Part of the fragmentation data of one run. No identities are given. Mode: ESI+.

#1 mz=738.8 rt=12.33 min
peak_list = {
    159.0: 545,
    227.0: 1000,
    257.0: 339,
    266.0: 322,
    269.0: 397,
    277.1: 314,
    294.9: 446,
    349.3: 322,
    352.9: 364,
    371.2: 322,
    420.8: 331,
    430.9: 388,
    431.9: 455,
    465.2: 364,
    466.6: 364,
    469.9: 446,
    488.9: 380,
    489.3: 372,
    495.3: 339,
    537.9: 545,
    543.7: 322,
    605.9: 521,
    652.3: 455,
    654.3: 421,
    735.5: 620,
    736.5: 405,
    736.6: 339,
    738.7: 372
}

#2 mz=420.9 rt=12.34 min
peak_list = {
    128.4: 179,
    133.0: 285,
    146.0: 268,
    149.0: 293,
    150.9: 228,
    199.8: 203,
    216.9: 724,
    227.0: 1000,
    240.9: 276,
    287.1: 268,
    308.9: 423,
    309.5: 98,
    321.1: 203,
    330.9: 333,
    333.9: 390,
    334.1: 268,
    335.9: 219,
    350.3: 252,
    354.9: 366,
    361.1: 203,
    362.8: 138,
    365.3: 268,
    376.9: 317,
    380.2: 244,
    391.2: 268,
    419.3: 528,
    421.2: 325,
    421.3: 236
}

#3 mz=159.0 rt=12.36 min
peak_list = {
    115.0: 800,
    143.1: 400,
    146.1: 1000,
    148.0: 533
}

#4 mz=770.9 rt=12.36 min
peak_list = {
    108.1: 180,
    159.0: 545,
    201.4: 180,
    226.3: 205,
    227.0: 1000,
    273.2: 209,
    294.9: 209,
    297.1: 246,
    362.9: 209,
    364.9: 184,
    391.7: 184,
    430.9: 246,
    435.3: 180,
    472.7: 180,
    498.9: 553,
    566.9: 180,
    566.9: 238,
    585.8: 180,
    596.7: 205,
    613.0: 188,
    634.9: 205,
    635.3: 197,
    647.8: 184,
    678.4: 201,
    691.3: 188,
    700.8: 180,
    703.9: 217,
    767.6: 180
}

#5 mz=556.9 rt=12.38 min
peak_list = {
    150.9: 373,
    172.1: 390,
    218.9: 398,
    227.0: 712,
    232.0: 365,
    271.0: 347,
    279.1: 475,
    280.4: 441,
    283.0: 373,
    334.0: 407,
    352.9: 415,
    354.9: 424,
    362.9: 373,
    370.4: 424,
    371.3: 339,
    376.9: 466,
    430.9: 339,
    435.5: 339,
    444.9: 813,
    444.9: 517,
    466.9: 415,
    468.8: 475,
    487.2: 347,
    512.9: 458,
    519.1: 432,
    546.5: 517,
    553.9: 339,
    554.4: 1000
}

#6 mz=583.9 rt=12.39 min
peak_list = {
    108.0: 226,
    174.9: 346,
    176.0: 358,
    184.8: 277,
    227.0: 1000,
    230.9: 271,
    243.9: 251,
    262.9: 251,
    312.9: 271,
    314.0: 321,
    318.9: 239,
    349.9: 340,
    377.9: 239,
    378.9: 560,
    379.9: 271,
    421.8: 264,
    430.9: 296,
    446.9: 384,
    447.9: 251,
    452.0: 409,
    475.0: 226,
    509.3: 333,
    513.4: 277,
    517.4: 264,
    548.8: 271,
    580.5: 277,
    583.6: 264,
    583.9: 346
}

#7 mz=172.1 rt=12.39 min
peak_list = {
    115.1: 455,
    119.1: 571,
    128.1: 571,
    148.1: 636,
    149.0: 740,
    156.1: 727,
    157.1: 675,
    170.1: 753,
    172.1: 1000
}

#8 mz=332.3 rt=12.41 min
peak_list = {
    98.0: 203,
    102.4: 39,
    113.2: 248,
    130.0: 235,
    159.0: 131,
    164.2: 209,
    182.0: 261,
    189.5: 288,
    198.0: 301,
    199.0: 359,
    231.1: 392,
    233.1: 222,
    240.3: 320,
    241.3: 209,
    255.0: 183,
    266.0: 281,
    269.0: 131,
    295.2: 242,
    301.2: 222,
    312.7: 85,
    330.2: 255,
    332.3: 1000
}

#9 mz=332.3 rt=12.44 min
peak_list = {
    130.0: 399,
    132.0: 247,
    198.0: 247,
    198.0: 310,
    201.0: 101,
    208.9: 297,
    222.0: 203,
    240.3: 133,
    263.1: 209,
    266.0: 215,
    317.2: 82,
    317.2: 57,
    318.1: 196,
    332.1: 253,
    332.3: 1000,
    332.4: 177,
    332.6: 82
}

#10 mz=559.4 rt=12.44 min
peak_list = {
    161.6: 199,
    205.2: 261,
    221.4: 211,
    227.0: 298,
    240.9: 391,
    241.9: 317,
    266.0: 224,
    308.9: 211,
    330.9: 217,
    344.2: 242,
    352.9: 205,
    354.9: 453,
    357.1: 236,
    366.1: 211,
    398.9: 205,
    400.8: 242,
    420.9: 255,
    423.9: 211,
    444.9: 280,
    445.9: 298,
    463.3: 404,
    468.9: 267,
    490.8: 211,
    551.5: 267,
    556.8: 242,
    557.9: 292,
    559.4: 1000,
    559.4: 236
}

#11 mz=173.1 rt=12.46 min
peak_list = {
    100.5: 113,
    100.6: 278,
    119.3: 567,
    131.1: 392,
    137.9: 113,
    145.1: 443,
    147.1: 783,
    149.0: 392,
    155.0: 361,
    156.1: 134,
    157.1: 474,
    159.1: 412,
    160.1: 464,
    171.0: 350,
    173.1: 1000
}

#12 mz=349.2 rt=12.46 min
peak_list = {
    108.0: 262,
    136.7: 34,
    283.1: 379,
    308.0: 255,
    308.1: 110,
    328.1: 117,
    347.2: 241,
    349.2: 1000,
    349.3: 297
}

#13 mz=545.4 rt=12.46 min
peak_list = {
    182.1: 467,
    226.9: 483,
    230.9: 583,
    247.2: 667,
    266.0: 600,
    271.0: 767,
    271.1: 733,
    280.9: 450,
    305.0: 433,
    308.9: 583,
    390.2: 617,
    401.9: 567,
    434.9: 533,
    475.1: 567,
    479.2: 750,
    499.4: 517,
    499.4: 433,
    541.8: 767,
    542.3: 717,
    543.3: 767,
    543.4: 867,
    543.4: 467,
    543.8: 533,
    545.2: 450,
    545.3: 467,
    545.4: 1000,
    545.4: 583,
    545.5: 850
}

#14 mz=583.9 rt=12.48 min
peak_list = {
    146.7: 678,
    159.0: 746,
    195.1: 644,
    222.9: 797,
    227.0: 729,
    242.9: 847,
    266.0: 712,
    298.9: 627,
    308.9: 627,
    309.0: 695,
    311.9: 763,
    313.9: 814,
    322.9: 695,
    362.8: 611,
    378.9: 729,
    380.9: 729,
    410.3: 967,
    431.0: 746,
    437.2: 678,
    446.9: 712,
    447.9: 1000,
    476.2: 763,
    489.3: 831,
    520.8: 797,
    554.4: 882,
    563.3: 627,
    566.9: 644,
    571.8: 644
}

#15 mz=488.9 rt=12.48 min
peak_list = {
    150.9: 433,
    159.0: 505,
    216.9: 1000,
    218.9: 433,
    222.9: 371,
    226.9: 526,
    235.9: 350,
    240.9: 505,
    240.9: 392,
    244.9: 423,
    262.9: 392,
    266.0: 392,
    271.0: 474,
    284.0: 515,
    312.9: 350,
    318.8: 474,
    330.9: 361,
    336.8: 453,
    360.9: 443,
    400.8: 773,
    416.9: 361,
    418.9: 371,
    422.9: 392,
    424.8: 423,
    451.4: 453,
    463.8: 361,
    487.4: 680,
    488.8: 546
}

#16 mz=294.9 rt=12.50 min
peak_list = {
    122.6: 41,
    149.9: 119,
    159.0: 770,
    160.0: 145,
    160.5: 93,
    167.1: 193,
    178.6: 123,
    183.4: 115,
    227.0: 1000,
    229.8: 86,
    251.9: 119,
    277.3: 152,
    293.1: 149,
    295.1: 156
}

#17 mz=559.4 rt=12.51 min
peak_list = {
    159.0: 386,
    203.0: 523,
    216.9: 523,
    218.9: 420,
    222.9: 420,
    227.0: 886,
    241.9: 443,
    300.9: 523,
    308.9: 386,
    319.1: 443,
    330.8: 375,
    331.9: 364,
    332.9: 386,
    352.9: 500,
    376.9: 545,
    385.2: 432,
    422.9: 580,
    423.9: 489,
    444.9: 375,
    448.8: 477,
    456.8: 409,
    466.9: 693,
    467.4: 489,
    467.9: 500,
    502.5: 489,
    555.9: 477,
    557.4: 625,
    559.4: 1000
}

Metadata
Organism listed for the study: Montastraea annularis
Instrument: maXis
Run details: method: maXis
Study: M annularis microbial community isolates
Repository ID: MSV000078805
